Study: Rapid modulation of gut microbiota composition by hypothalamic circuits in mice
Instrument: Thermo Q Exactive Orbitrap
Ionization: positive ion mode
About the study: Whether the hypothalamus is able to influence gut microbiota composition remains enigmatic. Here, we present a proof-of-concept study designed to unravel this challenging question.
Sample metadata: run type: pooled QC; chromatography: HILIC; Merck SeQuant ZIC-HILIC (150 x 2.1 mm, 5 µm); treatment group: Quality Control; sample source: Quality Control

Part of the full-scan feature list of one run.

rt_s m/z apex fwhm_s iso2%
740 341.1428 2.8e5 19 -
740 407.2649 1.6e5 19 -
740 349.0541 1.2e5 13 -
740 168.0902 3.6e4 26 -
743 437.1335 2.9e5 13 -
743 92.0368 6.0e4 84 -
743 533.3257 5.0e4 32 -
743 86.0236 3.8e4 19 -
747 100.0757 1.6e6 32 -
747 205.0819 5.1e5 13 -
747 247.1650 4.2e5 16 -
747 430.3020 1.9e5 13 -
747 360.1873 1.4e5 13 -
747 425.2503 1.2e5 16 -
747 302.0631 7.1e4 26 -
747 131.1203 6.0e4 87 -
747 344.2275 5.5e4 87 -
750 132.0656 5.7e5 64 -
750 110.0586 2.3e5 51 -
750 230.1133 2.3e5 13 -
750 229.1182 1.9e5 13 -
750 114.0985 1.9e5 45 -
750 106.0685 1.3e5 161 -
750 306.1293 1.2e5 19 -
750 382.2444 1.2e5 29 -
750 162.0583 7.5e4 90 -
750 123.0993 7.4e4 39 -
750 136.0426 7.4e4 74 -
750 142.0612 7.4e4 54 -
750 124.0869 6.8e4 87 -
750 78.0457 6.5e4 58 -
750 181.1335 5.9e4 77 -
750 156.1019 5.0e4 54 -
750 504.3176 4.5e4 26 -
753 640.4389 6.6e5 13 -
753 522.2028 3.0e5 16 -
753 204.0867 2.3e5 16 -
753 114.1276 7.0e4 26 -
753 138.0551 5.5e4 55 -
753 195.1129 5.2e4 32 -
753 181.0719 4.9e4 48 -
753 158.0811 3.7e4 55 -
756 401.2867 3.8e5 16 -
756 113.0709 3.2e5 36 -
760 100.0757 1.4e6 13 -
760 114.0623 4.8e5 64 -
760 305.1452 8.6e4 29 -
760 373.3136 5.4e4 61 -
760 469.2764 4.6e4 19 -
760 186.0873 3.3e4 29 -
763 238.0449 1.8e6 13 -
763 198.0526 9.5e5 10 -
763 498.3397 5.9e5 19 -
763 129.1022 3.3e5 19 -
763 173.0209 2.2e5 13 -
763 264.0968 1.7e5 10 -
763 415.2911 8.2e4 23 -
763 63.0636 4.2e4 45 -
766 453.2818 1.4e6 13 -
766 122.0812 6.4e5 13 -
766 248.1238 4.6e5 13 -
766 268.0942 3.4e5 13 -
766 146.0923 3.2e5 16 -
766 227.1443 2.6e5 13 -
766 249.6732 2.2e5 16 -
766 610.3559 1.8e5 13 -
766 489.2302 1.6e5 13 -
766 470.3333 1.1e5 22 -
766 496.3391 5.2e4 51 -
766 81.0647 4.9e4 45 -
766 388.3052 4.4e4 19 -
766 68.0496 4.3e4 61 -
769 234.1083 6.6e5 13 -
769 314.1231 5.1e5 13 -
769 113.1074 1.9e5 16 -
769 83.0407 1.6e5 45 -
769 114.0345 1.6e5 65 -
769 124.0758 7.5e4 96 -
769 458.3332 6.3e4 23 -
769 306.2787 5.7e4 74 -
769 190.1185 4.5e4 49 -
769 214.2528 3.7e4 29 -
773 522.2029 8.4e5 13 -
773 114.0623 6.7e5 48 -
773 148.0968 4.9e5 19 -
773 276.1187 4.4e5 13 -
773 372.1875 1.7e5 10 -
773 199.1077 4.7e4 32 -
776 177.0870 9.6e5 13 -
776 67.0418 4.6e5 32 -
776 114.0990 2.4e5 32 -
776 83.0807 2.3e5 29 -
776 331.1972 1.8e5 13 -
776 118.0818 9.7e4 87 -
776 151.0865 8.0e4 45 -
776 262.1031 7.1e4 29 -
776 212.1491 5.9e4 77 -
776 228.1957 5.1e4 80 -
776 170.0811 4.9e4 32 -
776 271.0743 4.5e4 29 -
779 124.1001 1.7e6 16 -
779 207.0975 1.6e6 13 -
779 72.0809 1.4e6 23 -
779 123.0552 1.3e6 129 -
779 169.0971 1.3e6 23 -
779 141.1134 9.4e5 16 -
779 350.7335 9.2e5 10 -
779 94.0621 8.4e5 13 -
779 114.0624 5.3e5 42 -
779 117.0658 5.2e5 13 -
779 131.0815 4.5e5 13 -
779 70.0653 4.0e5 32 -
779 150.0761 3.2e5 13 -
779 152.0705 2.8e5 36 -
779 90.0524 2.8e5 16 -
779 92.0592 1.7e5 16 -
779 138.1157 1.7e5 16 -
779 90.0780 1.6e5 23 -
779 252.1439 1.5e5 16 -
779 110.0599 1.5e5 87 -
779 133.0991 1.5e5 19 -
779 90.0318 1.1e5 19 -
779 134.1086 9.4e4 16 -
779 120.0905 8.9e4 16 -
779 115.0726 8.6e4 77 -
779 240.9247 7.6e4 16 -
779 335.1556 7.4e4 29 -
779 166.0930 7.2e4 23 -
779 659.3869 6.6e4 19 -
779 126.0914 6.2e4 84 -
779 180.9898 6.0e4 23 -
779 634.5390 5.9e4 65 -
779 234.9563 5.6e4 23 -
779 222.1488 5.2e4 52 -
779 145.0971 5.0e4 26 -
779 100.0505 5.0e4 45 -
779 282.2789 4.9e4 87 -
779 199.1805 4.9e4 52 -
779 138.0662 4.8e4 19 -
779 172.0968 4.3e4 19 -
779 86.0236 4.2e4 32 -
779 425.3369 4.1e4 39 -
779 176.1070 3.5e4 29 -
782 133.0607 1.7e6 13 -
782 266.1596 1.1e6 16 -
782 227.1249 7.2e5 58 -
782 358.2081 6.7e5 13 -
782 700.4601 5.8e5 13 -
782 439.2662 3.6e5 16 -
782 60.0811 3.3e5 157 -
782 343.2085 3.2e5 13 -
782 142.9480 2.1e5 32 -
782 278.1345 1.5e5 29 -
782 100.1120 9.6e4 90 -
782 114.0551 9.5e4 42 -
782 421.2554 9.4e4 19 -
782 123.0995 7.5e4 19 -
782 414.1977 7.4e4 19 -
782 130.1086 7.2e4 39 -
782 377.3238 6.1e4 45 -
782 107.0492 4.8e4 68 -
782 102.1278 4.8e4 87 -
782 145.9854 4.4e4 49 -
782 238.0991 4.1e4 19 -
782 89.0791 4.1e4 26 -
782 547.3229 3.8e4 16 -
785 258.1099 6.2e5 13 -
785 235.0923 1.7e5 26 -
785 198.0889 1.4e5 16 -
785 83.0814 9.1e4 13 -
785 114.0755 7.4e4 74 -
785 83.0518 4.2e4 87 -
785 158.9219 4.0e4 23 -
789 224.1127 4.8e4 16 -
789 196.0968 4.7e4 36 -
792 104.0706 1.4e6 10 -
792 248.1239 6.9e5 10 -
792 204.0979 3.8e5 16 -
792 430.3022 2.1e5 10 -
792 469.2770 1.4e5 13 -
792 319.1245 8.5e4 16 -
792 282.1189 7.8e4 26 -
795 401.2868 2.6e5 13 -
795 368.2289 1.3e5 29 -
795 181.9881 6.2e4 58 -
795 434.7795 5.8e4 23 -
795 444.3174 5.7e4 32 -
795 85.0607 3.9e4 20 -
798 100.0757 1.7e6 39 -
798 79.9898 9.0e5 26 -
798 375.2233 1.7e5 13 -
798 484.3242 1.4e5 26 -
798 374.2843 9.3e4 26 -
802 540.3134 3.3e5 13 -
802 601.3339 1.5e5 20 -
802 156.0768 8.1e4 106 -
805 371.1688 6.5e5 19 -
805 258.0798 4.6e5 16 -
805 221.0182 1.4e5 16 -
805 115.0726 9.3e4 109 -
805 759.5717 9.0e4 32 -
805 786.5996 7.8e4 39 -
805 185.0921 7.3e4 93 -
805 178.1226 6.4e4 113 -
805 226.0124 6.3e4 45 -
808 104.1070 1.7e6 16 -
808 794.2973 1.1e6 13 -
808 553.1689 7.2e5 13 -
808 86.0712 4.7e5 222 -
808 64.7772 2.6e5 13 -
808 83.0400 2.6e5 29 -
808 92.0022 2.2e5 13 -
808 83.0802 2.2e5 61 -
808 118.0892 1.4e5 22 -
808 358.0350 1.3e5 16 -
808 102.0662 1.3e5 19 -
808 80.0369 1.3e5 29 -
808 95.0563 6.6e4 151 -
808 107.0604 5.7e4 26 -
811 258.1215 1.4e6 16 -
811 72.0808 1.1e6 26 -
811 308.0903 1.1e6 16 -
811 131.0814 1.0e6 16 -
811 86.0964 8.0e5 26 -
811 117.0658 6.5e5 16 -
811 166.0264 2.9e5 13 -
811 387.2960 2.3e5 19 -
811 173.1285 2.0e5 19 -
811 150.0767 1.8e5 19 -
811 443.5886 1.4e5 16 -
811 159.1127 1.1e5 19 -
811 122.0812 1.1e5 13 -
811 269.1066 1.0e5 22 -
811 78.0460 7.9e4 64 -
814 266.1597 8.2e5 13 -
814 382.2260 5.9e5 16 -
814 67.0418 5.2e5 67 -
814 515.3549 4.0e5 19 -
814 187.1443 1.8e5 16 -
814 305.1451 1.1e5 22 -
814 114.0742 1.0e5 64 -
814 190.1436 8.4e4 106 -
814 97.0396 8.1e4 122 -
814 166.0974 6.5e4 186 -
814 81.0251 6.4e4 260 -
818 62.0603 1.2e6 64 -
818 163.0713 6.8e5 26 -
818 368.2287 5.8e5 10 -
818 114.0623 5.3e5 32 -
818 138.1025 5.2e5 16 -
818 373.2805 4.6e5 52 -
818 108.0682 4.6e5 164 -
818 264.1185 1.1e5 10 -
818 97.0760 8.4e4 164 -
818 99.0553 4.5e4 58 -
818 166.1226 4.3e4 64 -
821 269.1604 1.8e6 13 -
821 275.1345 1.4e6 10 -
821 144.9821 9.0e5 26 -
821 141.1134 8.8e5 23 -
821 387.2709 6.1e5 16 -
821 204.0978 3.6e5 13 -
821 608.0883 2.9e5 10 -
821 456.3177 2.8e5 19 -
821 625.1150 2.5e5 13 -
821 138.0580 1.3e5 19 -
821 451.2659 8.6e4 19 -
821 176.1030 8.2e4 51 -
821 182.0923 7.8e4 45 -
821 116.0671 6.3e4 48 -
821 181.0719 5.4e4 61 -
821 502.4972 4.7e4 32 -
824 122.0844 1.1e6 48 -
824 114.0625 6.4e5 32 -
824 542.0681 1.7e5 16 -
824 180.1018 1.7e5 19 -
824 430.3022 1.3e5 26 -
824 141.0659 1.2e5 177 -
824 229.1548 1.2e5 19 -
824 153.0657 1.0e5 48 -
824 190.1073 9.3e4 13 -
824 105.0699 8.6e4 161 -
824 142.0862 7.7e4 67 -
824 217.1544 7.0e4 19 -
824 175.1163 5.4e4 35 -
824 222.1487 5.0e4 51 -
824 132.0947 4.5e4 23 -
824 170.1175 3.9e4 23 -
824 174.1124 3.3e4 29 -
827 261.1191 6.7e5 13 -
827 437.2504 6.0e5 16 -
827 220.0926 3.7e5 13 -
827 372.2237 3.3e5 16 -
827 283.1011 2.0e5 10 -
827 75.0634 1.8e5 13 -
827 324.0588 1.6e5 13 -
827 204.0867 1.6e5 77 -
827 121.0760 1.2e5 19 -
827 613.3431 1.1e5 10 -
827 90.0585 9.3e4 26 -
827 366.2130 5.4e4 26 -
827 146.0600 5.3e4 23 -
827 136.0426 5.2e4 42 -
827 131.1203 5.2e4 167 -
827 167.0822 5.2e4 141 -
827 158.0812 4.8e4 51 -
827 256.1752 4.7e4 19 -
827 495.2553 4.7e4 13 -
827 127.0502 4.0e4 39 -
830 374.1819 2.5e5 16 -
830 329.1928 2.2e5 16 -
830 219.1288 9.2e4 13 -
830 291.1296 8.2e4 26 -
830 474.2916 7.6e4 13 -
830 150.0913 3.4e4 26 -
830 406.2947 3.4e4 29 -
837 193.0819 1.6e6 13 -
837 234.1082 1.2e6 13 -
837 190.0822 2.5e5 13 -
837 294.1291 1.6e5 13 -
837 560.3187 1.4e5 23 -
837 138.9953 6.4e4 51 -
837 419.2405 6.0e4 23 -
837 501.3393 6.0e4 16 -
840 141.1134 8.6e5 244 -
840 303.1448 5.7e5 13 -
840 245.1857 4.6e5 13 -
840 387.2709 3.1e5 16 -
840 142.0264 2.5e5 55 -
840 360.1663 1.0e5 13 -
840 378.1617 9.9e4 16 -
840 90.9766 9.1e4 48 -
840 345.2492 8.8e4 19 -
840 411.2346 8.4e4 26 -
840 106.0525 7.9e4 51 -
840 351.6997 6.0e4 26 -
840 228.1956 5.7e4 51 -
840 164.0082 5.4e4 19 -
840 158.9640 4.8e4 39 -
843 100.0757 1.8e6 45 -
843 136.0481 5.9e5 55 -
843 425.2503 4.2e5 13 -
843 107.9669 1.6e5 42 -
843 124.0587 9.4e4 405 -
843 148.9934 6.2e4 35 -
843 302.2181 6.2e4 26 -
843 223.9883 5.9e4 51 -
843 300.2894 4.8e4 42 -
843 388.3049 3.8e4 32 -
847 74.0965 1.8e6 170 -
847 146.0811 1.2e6 54 -
847 359.2648 9.4e5 16 -
847 79.9897 8.7e5 58 -
847 114.0626 7.1e5 106 -
847 460.3125 5.1e5 16 -
847 334.6625 3.5e5 13 -
847 391.2369 2.7e5 13 -
847 470.3080 1.3e5 13 -
847 361.2077 1.3e5 13 -
847 81.0423 1.2e5 51 -
847 152.0220 1.1e5 55 -
847 121.0837 1.0e5 13 -
847 534.3033 9.1e4 13 -
847 142.9480 8.7e4 45 -
847 398.2029 6.9e4 19 -
847 209.9460 6.8e4 45 -
847 132.1129 6.6e4 51 -
847 380.3266 5.9e4 51 -
847 149.0710 5.4e4 286 -
847 181.0970 4.2e4 29 -
847 123.9408 4.0e4 39 -
847 242.1498 3.6e4 26 -
847 100.0505 3.6e4 23 -
850 220.0927 3.5e5 13 -
850 456.2927 2.7e5 16 -
850 363.2056 1.8e5 13 -
850 228.6499 1.1e5 16 -
850 114.0578 1.1e5 26 -
850 362.7584 9.8e4 13 -
850 417.2451 8.7e4 19 -
850 123.0993 7.1e4 29 -
850 300.2014 5.0e4 167 -
850 404.1922 4.8e4 19 -
850 199.0012 4.7e4 45 -
853 72.0809 1.2e6 51 -
853 111.0442 4.9e5 13 -
853 614.3869 1.7e5 16 -
853 231.1701 1.4e5 22 -
853 441.2452 1.2e5 22 -
853 150.0769 9.9e4 45 -
853 120.0904 6.6e4 22 -
853 132.1421 4.8e4 26 -
856 301.1866 3.5e5 16 -
856 545.3038 2.6e5 13 -
856 114.0345 2.2e5 35 -
856 569.2677 1.3e5 13 -
856 486.3033 9.5e4 22 -
856 632.3391 7.6e4 19 -
856 160.1331 6.4e4 193 -
856 100.0393 5.4e4 51 -
